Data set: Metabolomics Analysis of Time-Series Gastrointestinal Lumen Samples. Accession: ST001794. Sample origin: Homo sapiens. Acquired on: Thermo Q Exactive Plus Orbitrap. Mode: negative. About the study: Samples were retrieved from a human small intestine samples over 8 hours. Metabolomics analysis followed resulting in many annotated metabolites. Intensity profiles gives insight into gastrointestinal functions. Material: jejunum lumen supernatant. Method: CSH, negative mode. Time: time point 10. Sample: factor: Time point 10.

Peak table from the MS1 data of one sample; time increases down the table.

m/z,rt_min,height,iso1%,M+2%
262.0198,2.46,1.5e5,-,-
159.9740,2.46,1.1e5,-,-
310.9008,2.47,2.3e5,-,-
292.9447,2.47,1.3e5,-,-
299.0048,2.47,1.1e5,-,-
174.9522,2.48,7.6e5,-,-
232.9780,2.48,3.2e5,-,-
157.1218,2.48,2.8e5,-,-
211.2253,2.48,1.9e5,-,-
166.0313,2.48,1.5e5,-,-
336.9084,2.48,1.3e5,-,-
218.0050,2.48,1.2e5,-,-
126.9996,2.48,3.1e5,-,-
124.9666,2.48,1.4e5,-,-
353.0863,2.48,1.4e5,-,-
202.9859,2.48,1.4e5,-,-
148.1115,2.48,1.3e5,-,-
439.3047,2.49,9.1e5,26,-
155.9453,2.49,2.7e5,-,-
425.2890,2.49,1.1e5,-,-
415.2604,2.50,4.5e5,22,25
137.0259,2.50,3.5e5,-,-
456.2140,2.50,2.0e5,-,-
201.0240,2.50,1.3e5,-,-
142.0186,2.50,2.7e5,-,-
135.0342,2.50,2.4e5,-,-
403.2420,2.50,1.5e5,-,-
212.0890,2.51,7.4e5,-,-
140.9997,2.51,7.3e5,-,-
445.2525,2.51,7.0e5,46,-
205.1583,2.51,3.0e5,-,-
505.3720,2.51,2.6e5,-,-
198.0579,2.51,2.5e5,-,-
156.9958,2.51,2.4e5,-,-
293.1749,2.52,4.7e5,-,-
587.4906,2.54,1.1e6,-,-
213.0723,2.55,1.1e6,-,-
141.1293,2.57,1.2e6,-,-
347.2564,2.59,1.2e6,-,-
279.2318,2.61,1.2e6,-,-
